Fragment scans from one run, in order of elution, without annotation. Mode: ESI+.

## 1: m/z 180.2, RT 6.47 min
159.7	100
162.0	85
163.1	68
138.8	65
180.0	44
170.6	43
134.2	43
137.1	34
152.2	34
168.3	30

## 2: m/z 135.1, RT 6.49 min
88.9	100
117.0	53
72.9	49

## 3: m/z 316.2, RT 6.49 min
263.0	100
199.0	29
298.3	26
280.9	19
227.1	6
274.9	5
171.1	3
292.6	3

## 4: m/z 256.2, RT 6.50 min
214.8	100
239.1	97
130.0	48
256.3	48
238.2	44
179.4	26
225.1	24
156.2	22
211.2	17
200.3	16

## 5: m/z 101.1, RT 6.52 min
59.8	100
58.9	32
83.1	28
73.0	7
84.0	7
79.8	6
54.8	4
73.9	4

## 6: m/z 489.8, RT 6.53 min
342.2	100
472.3	85
400.1	62
364.2	61
445.1	56
384.3	55
236.3	49
387.2	48
449.0	45
244.1	31

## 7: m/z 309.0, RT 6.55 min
291.1	100
263.0	86
267.8	75
166.1	39
299.4	38
235.2	23
273.0	19
211.1	15
286.6	12
280.7	12

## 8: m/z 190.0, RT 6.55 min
148.8	100
173.0	37
172.1	15
181.0	15
169.6	13
190.1	13
145.1	8
161.0	7
130.2	6
147.9	6

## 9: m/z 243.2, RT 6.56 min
198.2	100
225.1	20
127.1	18
243.2	8

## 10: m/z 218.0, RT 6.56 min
176.8	100
200.2	56
201.0	42
171.9	41
199.2	30
155.0	29
218.3	20
172.9	20
186.9	13
190.1	10

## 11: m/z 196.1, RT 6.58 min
179.0	100
155.0	54
160.9	43
178.0	22
153.8	16
196.2	11
174.9	7
168.0	7
149.9	6
81.0	5

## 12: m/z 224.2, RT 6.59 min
179.0	100
178.0	50
165.0	46
182.8	36
207.1	25
224.2	9
157.2	8
206.1	7
209.5	4
156.0	4

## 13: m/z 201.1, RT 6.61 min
182.9	100
201.1	47
160.0	25
129.0	22
95.0	18
154.9	17
184.0	15
111.0	15
159.0	13
173.0	10

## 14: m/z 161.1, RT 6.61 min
120.9	100
122.0	27
90.9	14
116.9	6
119.9	6
145.0	5
138.8	5
106.9	5
154.1	4
140.0	4

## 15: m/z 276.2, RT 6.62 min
234.9	100
217.2	42
252.8	30
241.0	27
258.8	19
258.2	18
229.8	12
222.9	11
276.5	11
146.2	10

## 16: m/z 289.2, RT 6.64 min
271.0	100
231.0	98
289.0	44
247.9	39
274.3	36
194.8	26
271.7	21
145.1	19
247.1	16
243.1	16

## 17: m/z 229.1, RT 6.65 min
211.0	100
147.0	38
129.0	34
188.0	19
193.0	10
186.8	9
179.3	7
212.2	5
184.9	5
183.0	5

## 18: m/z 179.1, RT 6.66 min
103.1	100
161.1	97
179.0	74
133.0	46
137.0	34
119.0	24
117.0	23
88.0	15
59.2	14
121.1	13

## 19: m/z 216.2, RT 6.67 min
216.0	100
174.9	85
199.0	69
198.1	56
171.2	41
157.1	17
170.0	16
187.6	14
172.1	13
133.9	11

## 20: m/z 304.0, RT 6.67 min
262.8	100
286.1	33
287.0	21
257.2	14
276.2	12
261.3	11
247.4	9
244.2	9
295.8	7
263.3	7

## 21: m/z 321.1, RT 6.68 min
279.7	100
303.1	84
297.5	37
156.2	28
314.9	27
275.3	23
284.8	19
254.8	14
260.5	11
232.9	9

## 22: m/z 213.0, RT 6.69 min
166.8	100
195.1	39
163.3	18
213.1	12
196.3	12
171.9	10
135.0	9
130.8	9
88.1	8
176.9	8

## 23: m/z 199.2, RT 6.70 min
157.9	100
199.1	77
181.0	31
189.6	24
190.1	12
111.0	10
156.9	9
161.0	8
122.1	8
98.0	7

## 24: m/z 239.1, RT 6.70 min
221.0	100
133.1	63
196.9	57
175.0	37
197.9	33
89.0	24
238.8	22
163.2	19
203.1	18
193.2	15

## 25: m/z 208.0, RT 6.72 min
167.0	100
208.1	37
149.0	29
184.9	27
190.1	13
165.1	11
112.1	10
166.0	9
191.1	9
152.0	9

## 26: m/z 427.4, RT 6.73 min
269.0	100
287.1	38
129.0	25
141.1	8
150.1	7
391.1	7
269.6	7
337.1	7
418.7	6
353.4	6

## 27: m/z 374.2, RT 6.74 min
227.0	100
199.1	22
148.1	19
356.0	6
332.9	5
364.4	4
242.2	4

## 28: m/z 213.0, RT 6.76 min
173.0	100
158.0	80
196.0	35
213.3	31
168.0	21
194.9	19
163.0	14
88.0	13
201.6	12
196.9	11

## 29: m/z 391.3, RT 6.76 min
148.9	100
150.1	23
375.1	23
281.1	20
151.0	19
340.4	19
334.4	18
383.9	14
262.6	13
261.1	10

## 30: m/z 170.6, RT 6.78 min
88.9	100
170.2	19
72.0	13
152.1	10
153.1	6
129.0	4
125.9	3

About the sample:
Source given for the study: sea water
Instrument: TSQ Vantage (Thermo Scientific)
Run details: material: surface seawater; setting: coastal bay, surface water; method: reverse phase LC, TSQ Vantage SRM, ESI
Project: MetaboLights MTBLS293 - GNPS Metabolites from surface seawater collected in Narragansett Bay
Repository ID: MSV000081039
